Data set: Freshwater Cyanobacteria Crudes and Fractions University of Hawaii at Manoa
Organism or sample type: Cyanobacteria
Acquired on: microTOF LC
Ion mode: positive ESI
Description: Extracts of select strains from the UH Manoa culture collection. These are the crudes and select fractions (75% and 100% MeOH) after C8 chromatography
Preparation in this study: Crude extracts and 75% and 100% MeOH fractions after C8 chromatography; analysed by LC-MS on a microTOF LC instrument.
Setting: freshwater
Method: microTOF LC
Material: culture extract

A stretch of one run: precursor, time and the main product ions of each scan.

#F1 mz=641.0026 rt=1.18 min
274.8922 18
289.9312 16
315.8748 16
350.8607 16
368.8743 24
382.0811 17
392.8384 18
410.8385 34
412.8214 16
428.8493 71
429.8474 15
433.0563 15
445.8039 16
452.2741 23
456.9768 20
457.4539 17
464.8745 20
468.1195 16
473.0731 20
503.1230 23
518.0193 16
521.6931 16
528.7980 21
573.6217 23
582.0173 31
602.0273 100
608.7545 18
641.0036 35

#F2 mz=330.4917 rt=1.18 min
178.9178 9
208.9446 10
209.8763 13
210.0887 9
224.9122 10
227.8759 17
231.8966 11
236.8639 12
239.9347 17
242.9491 21
244.8772 17
245.8913 27
249.9204 14
255.8882 10
260.9776 12
263.9072 100
264.9048 15
265.9028 11
272.8878 12
276.8828 12
281.9172 13
282.8867 16
287.9158 10
290.8926 26
297.8979 14
298.0079 14
310.8983 14
322.8922 11

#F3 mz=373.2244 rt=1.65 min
194.9113 22
204.8825 18
212.9216 18
232.9267 17
235.8642 19
239.9860 17
247.9274 38
250.9115 18
252.9257 20
269.9368 20
271.9388 22
272.9346 18
285.8644 20
290.9449 19
297.8648 20
302.1045 17
304.8918 17
313.2067 18
317.9969 19
318.8606 21
319.0034 19
327.9981 17
336.8721 35
346.8680 26
354.8855 100
355.8868 30
356.8802 28

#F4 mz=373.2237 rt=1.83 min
218.0534 19
229.9302 45
247.9320 28
254.9221 20
260.9123 25
263.0067 18
264.9519 19
269.9288 28
275.8442 23
278.8556 19
285.3473 19
288.9866 36
296.9366 25
303.8576 22
318.8650 48
319.3739 19
319.8645 37
320.8727 41
329.8853 18
336.8783 31
354.8850 100
355.8884 30

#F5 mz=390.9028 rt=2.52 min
253.0846 40
253.9111 42
254.9294 48
260.0995 46
270.9746 48
284.8676 42
290.8980 47
291.3330 46
296.8316 42
297.9198 39
300.9754 37
308.9162 40
309.9914 80
311.9519 46
315.1954 39
328.9959 42
329.4080 42
329.8867 70
336.1992 57
354.8825 100
364.6533 42
371.3668 45
376.3957 48

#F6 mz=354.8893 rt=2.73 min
179.0201 27
196.0739 29
234.0468 22
234.9449 19
257.0244 18
257.0959 17
258.9031 37
262.9136 24
263.9482 19
266.9393 22
271.8681 27
274.9767 31
276.9148 32
277.9099 26
278.9656 20
286.2741 21
288.0456 24
291.0720 17
292.9965 22
294.9189 100
296.3376 25
313.2067 30
319.9392 20
329.0841 19
331.2146 27
333.9239 19
338.8577 24
347.0027 19

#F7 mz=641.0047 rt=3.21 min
227.8951 30
262.9136 29
273.1089 26
297.1611 26
305.0922 33
311.9107 26
315.9427 30
319.2030 28
341.3970 32
345.1054 25
350.8607 25
363.3156 36
368.8773 26
373.2979 25
392.8363 49
421.4483 26
423.8465 30
428.8506 96
430.1428 25
446.8706 100
447.8764 31
460.1847 33
513.4703 28
534.6285 32
554.7415 29
567.4095 25
601.7131 42
602.0300 44

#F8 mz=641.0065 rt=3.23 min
215.0049 41
218.1381 57
259.0826 43
352.8575 55
382.9164 41
395.7200 61
410.8461 43
411.8459 64
412.8297 46
419.9447 42
428.8383 65
437.4315 58
446.8578 100
456.7452 51
470.8158 58
479.7794 49
488.0246 48
490.2944 57
520.7616 39
523.7626 41
542.8251 70
558.2452 42
574.4006 45
602.0354 59
620.9568 48
623.0076 48
637.4348 41
641.0035 43

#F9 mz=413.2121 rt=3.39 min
233.9395 6
264.0311 5
282.8974 7
292.1169 5
292.9152 9
309.8090 5
310.9234 12
313.1390 5
314.8484 8
329.8362 5
332.8628 5
336.9243 6
337.1701 6
341.2439 5
342.8945 6
352.8775 12
360.3811 5
360.8653 9
370.1761 6
370.8869 5
372.8793 5
374.6662 5
376.8534 5
379.8540 6
386.8933 5
392.4552 5
398.3111 5
413.2169 100

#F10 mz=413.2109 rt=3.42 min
212.1170 5
248.8735 6
254.1099 8
264.0829 7
271.8673 6
288.3378 6
290.8436 9
293.0656 5
303.8575 8
309.8539 6
310.9182 6
315.8295 7
316.8533 7
323.2227 6
334.8754 8
341.2389 5
349.1613 6
352.8681 6
354.8837 12
355.8416 7
368.8856 11
370.8814 19
372.8866 12
378.8731 9
381.1893 9
388.8924 10
405.4160 6
413.2067 100

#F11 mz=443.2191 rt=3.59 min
177.0835 33
225.0843 19
228.8488 19
236.9031 25
265.1406 23
273.8434 30
303.8242 26
306.1732 33
306.9098 19
313.3647 22
320.8928 23
335.8464 26
346.8840 21
354.8000 21
356.3386 19
359.8730 22
362.1986 21
362.9997 23
365.2013 36
373.8893 23
376.8650 22
381.1889 46
407.0991 26
413.2049 42
418.8612 21
424.0147 26
441.2796 21
443.2255 100

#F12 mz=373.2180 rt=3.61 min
207.0140 34
224.9217 34
230.0797 27
243.9424 41
246.8763 27
249.9305 33
251.9298 43
265.0679 30
269.9453 36
285.3473 37
286.9216 30
288.9929 29
293.1311 35
329.8887 28
330.8867 48
336.8753 58
342.3281 38
354.8893 100

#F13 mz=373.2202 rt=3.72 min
167.9965 39
188.0877 31
192.9799 32
230.0793 31
240.8934 38
243.9377 30
247.9337 74
259.0826 49
273.8468 30
287.8617 29
288.9659 30
295.9207 35
300.9798 34
313.9438 34
318.1220 39
327.9519 34
328.8876 30
329.9636 30
330.4037 30
337.8727 47
342.1748 37
352.8870 32
354.8788 100
355.9471 40

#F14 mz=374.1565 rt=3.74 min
205.9423 41
231.0759 53
234.8862 45
244.0997 46
247.9315 96
250.9127 60
257.8938 41
263.1204 42
267.9665 45
269.9326 72
270.9746 50
271.1425 46
271.9303 45
283.1119 45
284.1209 59
292.9934 41
299.9809 51
305.0884 41
318.8579 86
326.3147 50
331.9582 77
339.0924 46
354.8906 83
355.8798 53
355.9572 100
356.8997 56

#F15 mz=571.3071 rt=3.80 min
221.0286 24
273.1195 21
274.1106 24
292.9019 49
299.9036 19
302.9027 21
305.8275 19
342.3635 18
342.7883 19
345.3186 21
353.8521 22
377.3609 19
389.7700 24
390.8404 18
391.1807 26
407.3692 26
418.8873 22
426.8396 20
458.8319 23
463.3021 18
464.4748 19
473.6833 21
479.2630 19
485.8022 21
512.8018 19
522.5961 27
569.2826 32
571.3081 100

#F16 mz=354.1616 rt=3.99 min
197.0838 21
201.0019 15
224.8930 17
228.0528 19
229.0996 22
229.9398 18
237.0699 20
238.8892 16
255.8709 21
264.1243 40
270.9183 26
272.8729 16
276.9069 16
277.8989 19
288.0240 15
292.9830 26
293.0619 23
294.9145 42
295.9207 27
300.8979 16
309.1664 28
311.0913 23
316.8882 17
317.1274 15
324.3715 19
327.1789 23
331.8885 15
345.1544 100

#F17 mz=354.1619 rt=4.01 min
182.9909 50
202.0003 30
210.0425 30
228.0614 54
229.0900 31
243.8707 27
252.9064 27
254.9133 27
256.9611 32
257.8528 27
261.0190 30
261.1182 27
264.1323 34
268.8904 35
275.0451 24
276.9102 28
276.9888 24
283.1655 24
290.9050 24
291.0828 25
293.0584 100
294.9199 45
311.1842 29
313.1954 25
321.0278 24
338.2126 24
345.1525 84
345.6560 44

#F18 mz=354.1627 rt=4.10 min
158.9971 7
219.0521 40
228.0578 37
229.0656 7
236.0998 13
243.1060 9
258.9363 6
261.0274 12
264.1305 58
265.1461 6
272.1260 23
275.0418 11
279.0432 6
285.1319 6
291.1596 10
293.0552 73
294.0577 10
300.1355 7
307.1649 7
309.1700 29
311.0667 31
312.0673 12
325.1630 7
327.1840 11
336.1462 6
345.1554 100
345.6620 38
347.1546 6

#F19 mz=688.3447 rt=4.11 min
167.0065 17
228.0558 19
264.1228 24
272.1301 29
282.0939 18
318.8842 17
345.1570 63
345.6572 64
353.1557 37
353.6603 16
354.1587 26
354.6560 18
376.0494 19
413.1147 18
442.7404 16
451.3256 16
455.0846 17
475.7805 20
485.1280 16
527.2993 22
529.2985 100
530.3066 24
548.5581 19
590.6159 20
641.7461 16
643.9949 16
676.3210 16
688.3471 34

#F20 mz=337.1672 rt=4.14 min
168.0791 14
220.1103 12
225.8596 14
227.1451 15
235.9425 11
251.9096 14
252.9224 10
256.9649 12
258.8948 41
259.8918 12
260.8889 10
261.8810 13
271.9408 13
276.9068 44
278.9032 19
280.9495 13
288.0673 13
294.9190 100
295.1949 13
295.9212 34
305.1367 16
307.1108 12
311.1119 10
311.2243 12
311.9219 12
312.9323 42
313.9291 12
317.1903 13

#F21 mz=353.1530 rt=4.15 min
217.0221 12
223.2137 13
229.0841 13
235.1012 18
264.1243 14
269.9124 19
272.1264 100
274.1423 15
276.9171 17
279.0326 15
288.8901 12
294.9216 11
300.1355 12
306.8875 11
307.1590 17
308.9358 13
309.1799 26
310.1906 11
315.9201 13
319.2030 13
321.8850 12
324.1190 12
325.1726 18
343.1805 55
344.1744 15
345.1584 30
345.6520 14
349.1553 11

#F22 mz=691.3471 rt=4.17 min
227.8374 2
323.0984 2
324.0387 2
347.0977 3
352.8695 2
353.6544 2
365.2200 2
376.1236 2
380.8485 2
392.8214 2
399.6607 2
421.0867 2
471.7430 2
474.7224 2
483.7390 2
492.0604 2
527.2808 20
528.2831 6
529.2959 2
530.3071 3
572.5229 2
582.7262 2
586.4097 2
601.6974 2
644.7969 2
663.7150 2
689.3341 100
691.3433 23

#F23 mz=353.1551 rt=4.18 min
150.0610 3
170.9965 3
180.0843 3
205.1015 3
217.0349 3
219.0514 5
223.2009 11
233.0385 4
263.1176 9
264.1240 4
272.1270 100
273.1245 13
279.0827 3
281.1311 5
288.8766 3
288.9768 3
293.0575 7
294.9272 4
307.1609 16
308.1618 7
308.9008 5
311.0557 4
325.1701 32
326.1603 3
331.2153 4
343.1785 56
344.1750 8
345.6740 3

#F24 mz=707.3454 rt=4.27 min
217.1788 12
228.0690 12
259.0621 11
271.1110 13
272.1091 11
287.9374 11
305.0922 13
347.0977 19
362.4413 12
363.0901 23
393.3396 15
403.0065 13
443.1933 19
471.0925 12
503.7093 11
514.0627 12
520.3690 13
520.4707 13
526.0408 14
584.7283 13
598.7571 12
605.2429 100
606.2434 44
622.0308 65
632.7155 14
644.0064 24
645.1255 13
707.3462 82

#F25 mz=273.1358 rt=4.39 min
198.9245 31
200.9507 34
207.8954 45
208.9261 25
209.0857 39
216.9462 24
220.0819 32
224.1003 26
225.1225 25
226.1567 27
227.0248 48
231.0889 37
233.0353 87
234.9491 100
235.0872 43
236.0992 30
237.1190 33
241.1168 71
242.1186 30
245.1032 84
249.0444 27
251.0403 25
253.1148 37
253.1962 24
255.1104 25
258.0883 27
259.1339 37
273.1390 51

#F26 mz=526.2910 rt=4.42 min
255.0641 26
261.0331 20
263.1243 24
264.1335 36
272.1235 100
291.1584 25
293.0484 42
299.1093 22
314.8734 24
317.1336 24
326.9713 21
327.1833 22
367.2598 34
376.8657 23
388.1356 22
389.0781 21
390.1469 22
399.1766 28
416.8545 19
441.5341 25
448.4592 19
480.3102 22
496.6808 23
497.1356 20
498.8035 20
508.2692 36
508.7603 29
517.2908 21

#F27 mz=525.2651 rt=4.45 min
272.1285 37
285.1427 33
286.9863 41
291.1639 38
296.0962 37
311.1119 36
316.0901 44
329.1229 34
331.2153 60
339.9969 39
359.8730 42
365.7619 40
381.3463 46
390.1602 36
390.6766 33
399.1754 100
422.4173 33
436.7573 36
438.6857 51
439.0329 58
439.1397 33
440.8303 42
443.8389 42
446.6791 41
460.1300 48
466.4827 50
507.1057 36
516.2908 50

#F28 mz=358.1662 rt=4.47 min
221.9488 20
223.1089 22
224.1098 20
240.9825 26
243.0948 17
256.9658 67
269.9098 28
272.8878 21
274.9716 22
275.9501 22
279.1360 18
290.9088 19
292.9813 47
294.9141 100
295.9097 19
297.8868 22
298.1509 21
302.9027 27
308.9096 40
312.9301 30
316.1921 27
318.8952 20
322.8693 24
323.1557 19
329.8890 18
331.2127 19
350.8726 22
355.1724 20

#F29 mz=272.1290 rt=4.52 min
112.1138 21
147.0078 21
152.9800 27
155.1082 18
172.9737 25
179.0638 20
189.0068 29
199.0575 28
201.0863 18
204.8734 22
215.0516 20
215.8750 24
223.0708 20
223.2042 38
228.0202 23
231.0140 26
233.0239 25
234.1151 24
237.0601 21
238.9089 22
243.0551 22
245.1006 19
252.1980 21
255.0795 20
256.9668 24
263.1307 48
264.1761 28
272.1269 100

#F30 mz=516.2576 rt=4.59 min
229.0707 27
261.0297 24
265.0368 25
267.0956 29
268.0444 25
273.0984 25
274.1001 25
296.1071 27
301.8496 26
309.1617 31
315.0596 26
324.0874 41
325.1702 24
343.1784 28
347.1506 35
377.2123 25
379.2951 24
381.7946 27
382.1519 34
383.1684 100
399.1639 33
417.1279 26
417.2451 25
418.7014 29
426.1562 25
436.8318 25
455.1118 31
508.2608 30

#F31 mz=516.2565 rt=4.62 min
228.0684 20
230.0848 14
237.0760 16
255.0953 26
278.1145 16
291.1640 18
301.1269 23
307.1215 14
308.1468 14
321.1136 14
324.8769 19
331.3661 14
337.8844 16
343.1819 25
346.1245 14
383.1696 100
384.1709 19
385.1900 28
392.1900 14
428.2147 19
429.2310 15
435.2270 35
436.7785 14
437.7115 15
451.6913 15
473.2191 14
491.7493 18
497.2208 19

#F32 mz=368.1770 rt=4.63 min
156.0362 23
219.0501 53
227.0202 34
229.0653 21
235.1012 24
237.0685 32
241.1309 29
245.8657 22
250.1170 42
257.1142 36
267.1005 23
278.1519 37
280.8533 21
290.0071 20
293.0490 50
311.0635 56
312.0678 28
316.0561 20
319.2048 26
320.1034 20
324.1239 25
325.1297 26
334.9031 22
338.2047 23
357.0248 22
357.6514 23
359.1671 100
359.6750 35

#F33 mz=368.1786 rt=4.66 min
170.9925 8
219.0511 20
224.9982 7
227.0309 7
228.0597 38
238.0623 7
243.1052 13
249.1048 8
249.9003 7
251.0368 10
263.2445 7
275.0428 8
278.1479 21
279.0372 8
285.1412 12
286.1392 16
287.1519 7
293.0525 56
295.0565 10
311.0688 25
319.1832 10
321.0492 26
337.2059 32
350.6660 11
355.2103 7
359.1720 100
359.6705 34
360.6754 7

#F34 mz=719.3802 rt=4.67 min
231.0721 3
242.0424 2
254.9642 2
259.0724 2
347.0940 2
359.1717 3
359.6693 4
366.1350 2
370.1025 2
370.2007 2
395.2576 2
414.3464 2
432.1679 2
451.2582 2
524.7842 3
541.2964 2
556.3195 6
557.3234 13
558.3224 3
590.3371 2
659.2229 2
672.7450 4
675.9564 2
699.8468 4
716.3723 4
717.3658 37
717.7850 2
719.3830 100

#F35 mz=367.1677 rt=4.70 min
152.9800 16
166.9324 14
197.0480 20
214.1178 21
217.0719 14
219.0429 15
255.1372 22
261.9016 17
265.0783 14
266.8872 26
268.8486 18
278.1498 18
281.8891 28
285.1344 17
286.1387 100
293.0485 32
301.0970 16
306.0282 15
309.2819 14
311.0557 18
313.1277 15
335.1800 15
337.2139 17
339.0572 14
353.1976 54
355.2130 15
359.6725 22
365.1451 26

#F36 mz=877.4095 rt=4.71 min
221.0191 11
233.9590 11
257.1082 10
271.2370 9
294.9127 10
301.0970 9
323.1519 12
328.1828 10
337.0991 10
443.1295 9
451.1631 11
463.1397 16
464.1314 11
482.2120 10
540.7627 12
583.1502 10
591.7318 11
607.1920 45
608.1853 14
619.2582 13
687.8414 11
695.3851 9
695.6541 15
714.4075 9
715.3832 9
758.1112 9
760.6934 9
877.4127 100

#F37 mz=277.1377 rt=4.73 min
150.0454 4
185.8910 12
198.9243 57
200.9326 14
208.9169 8
216.9431 74
217.0286 6
218.9580 5
221.1234 14
222.0818 8
228.8102 4
228.9260 19
231.0818 11
234.9518 100
235.2674 4
236.9477 25
240.9429 14
251.9298 6
252.9502 42
253.0744 5
253.9676 15
257.9552 6
262.1596 8
262.9240 17
263.1204 7
266.2108 4

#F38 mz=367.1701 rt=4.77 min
168.0709 4
183.1461 4
200.9983 5
205.1239 6
214.1232 5
220.0535 5
223.1280 6
226.1279 6
244.0710 4
247.9290 4
249.1249 10
250.1422 5
251.2423 5
257.9757 4
277.1373 4
278.1464 5
283.8502 5
286.1447 100
287.1447 12
288.1430 4
294.2016 4
310.0895 4
313.6694 4
327.8711 5
335.1855 17
350.1685 5
353.1953 22
367.1742 10

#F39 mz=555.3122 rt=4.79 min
248.0194 4
275.0476 5
287.1483 6
291.1372 5
300.9753 4
301.9161 4
335.1831 4
350.0492 5
354.8240 5
363.4128 5
371.8952 4
373.1994 4
375.8146 5
395.4284 5
414.0351 5
427.2392 4
434.1712 4
448.7833 5
450.8924 4
456.1187 5
463.8979 6
490.9722 6
493.2772 6
499.2254 6
544.2072 4
552.6565 4
553.2949 14
555.3094 100

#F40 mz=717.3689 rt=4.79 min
284.0780 3
300.1023 3
352.8695 2
367.1670 11
393.2677 4
400.8213 3
404.1642 3
410.8633 3
419.9839 3
445.1042 3
469.2679 3
478.3005 3
545.8740 3
549.4094 2
555.3115 16
556.3220 11
560.1445 2
572.2027 2
575.9905 3
584.4971 3
621.7194 3
634.0504 2
647.5726 3
657.2316 4
682.0358 3
703.2405 3
715.3596 3
717.3671 100

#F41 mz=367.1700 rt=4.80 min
165.0516 3
205.1140 7
209.9501 3
214.0432 3
214.1228 13
223.1280 3
229.0707 5
241.1309 7
244.8629 4
246.8662 3
258.1293 6
260.9225 4
261.0976 4
262.9240 4
273.0984 6
277.1349 8
281.8584 3
286.1440 100
287.1453 8
288.1394 4
293.2075 4
294.8908 3
298.8889 3
302.9027 4
335.1885 13
339.2098 3
353.2055 20
354.1969 6

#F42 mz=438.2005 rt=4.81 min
215.0609 16
223.0697 24
227.0544 27
232.0754 21
245.0648 61
263.1127 26
272.1273 34
278.0932 12
279.0364 12
285.0889 15
287.0829 23
301.0970 12
304.0968 81
305.1069 18
307.1478 22
308.1618 21
313.1022 19
325.1636 36
332.2138 13
343.1776 100
344.1556 55
345.1409 16
347.1499 20
353.1649 18
357.1771 14
383.1817 17
406.8419 13
438.1967 19

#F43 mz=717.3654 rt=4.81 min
228.0491 2
229.1478 2
245.0966 2
300.0361 2
335.1598 4
351.9840 2
367.1642 7
367.6737 3
368.6691 2
414.2556 2
425.1599 3
445.6962 3
469.4198 2
514.2361 2
546.4997 4
554.2911 2
555.3106 15
556.3162 4
557.7784 2
576.2353 2
611.7463 2
659.9924 2
671.3569 2
682.1024 2
698.6500 3
704.8643 2
714.3950 4
717.3651 100

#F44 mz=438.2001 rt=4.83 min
209.0482 11
223.0761 10
227.0591 24
229.0776 8
232.0810 12
241.0765 9
245.0775 34
263.0882 10
267.0829 15
272.1292 25
297.1004 9
304.0988 100
305.1074 8
307.1570 15
308.1633 10
313.1001 10
313.2025 16
325.1631 29
331.2136 10
341.1541 9
343.1825 29
344.1547 27
347.1523 9
353.1545 17
357.1775 15
357.6681 11
365.1632 8
383.1731 13

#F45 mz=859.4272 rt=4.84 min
235.1110 5
239.0961 4
307.1555 4
380.4257 5
399.1512 4
412.3118 4
429.1680 4
482.2820 4
528.2976 4
535.7197 4
547.4389 4
554.1411 4
563.7122 4
591.2634 8
607.7836 5
613.6082 4
667.3494 4
671.3159 9
673.3359 6
690.8875 4
695.8391 4
697.3869 8
721.6498 4
751.4455 4
855.5096 14
856.5112 14
857.5073 11
859.4286 100

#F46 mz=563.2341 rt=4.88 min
237.0110 14
353.1937 18
354.1964 15
356.1822 14
368.8772 15
371.2034 20
372.2125 15
374.8020 17
390.2987 14
416.4381 14
417.1279 18
429.2574 14
431.4105 16
435.2079 14
438.0050 15
443.0356 15
453.7801 14
471.1796 14
473.0730 17
477.9242 18
479.2071 16
489.1919 100
490.1872 18
501.2373 14
506.6895 14
507.2067 37
509.3043 14
563.2296 27

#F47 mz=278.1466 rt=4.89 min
181.9146 20
196.9138 25
198.8237 7
198.9264 17
199.9218 11
204.0803 16
206.9498 20
213.1860 8
216.9453 36
217.9310 55
218.9391 6
221.0381 26
233.7641 7
234.9495 100
235.9523 64
236.9620 26
239.1257 21
240.9429 16
243.1843 8
252.1322 8
252.9673 42
253.9575 7
254.9670 19
261.1388 15
263.1514 20

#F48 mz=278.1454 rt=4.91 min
186.9267 5
195.8954 16
197.0033 17
198.9263 51
199.9218 23
202.9254 11
208.9353 19
212.9348 17
216.9442 67
218.9366 37
233.9267 25
234.9532 100
235.0865 14
235.9621 22
236.9515 18
239.0961 12
250.9292 10
252.9620 33
253.9630 19
254.9540 23
258.9545 17
262.9343 32
263.1204 10
265.1406 16
265.2444 11
275.0930 9

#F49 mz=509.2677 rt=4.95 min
287.1076 21
295.1279 21
301.1081 24
301.8164 20
307.1360 34
309.1741 61
321.0621 24
325.1550 40
327.1789 26
330.1373 22
331.1573 36
331.3777 20
347.1413 28
349.1684 34
364.1544 32
365.1638 41
367.1764 100
368.1784 28
369.1778 26
370.8754 32
373.1501 30
374.1469 30
385.1877 88
386.9560 27
416.0350 21
427.7400 24
428.8349 24
460.0256 22

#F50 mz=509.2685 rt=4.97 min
211.0633 29
229.0779 28
287.1196 19
290.1157 22
293.0656 20
296.1071 43
309.1756 45
311.2581 26
328.7026 18
336.1512 45
337.1466 33
344.1310 19
347.1571 27
349.1662 28
364.8725 20
365.1647 100
366.1471 25
367.1794 83
373.1472 32
374.1614 72
383.1754 20
385.1845 31
422.2220 19
422.7063 46
428.8965 19
429.2178 22
500.2673 20
501.2559 23

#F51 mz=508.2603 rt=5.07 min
235.1990 15
237.0755 20
244.0953 16
259.1159 24
269.1047 31
287.1190 29
291.1579 17
293.0476 18
294.1419 36
309.1843 34
321.0392 15
325.1653 17
327.1815 16
333.1754 24
335.1287 26
351.1825 28
352.1841 16
353.8281 17
357.1573 22
363.1394 20
365.1655 15
366.1643 19
367.1754 24
369.1938 100
375.1681 59
387.2020 68
420.2474 30
501.2759 30
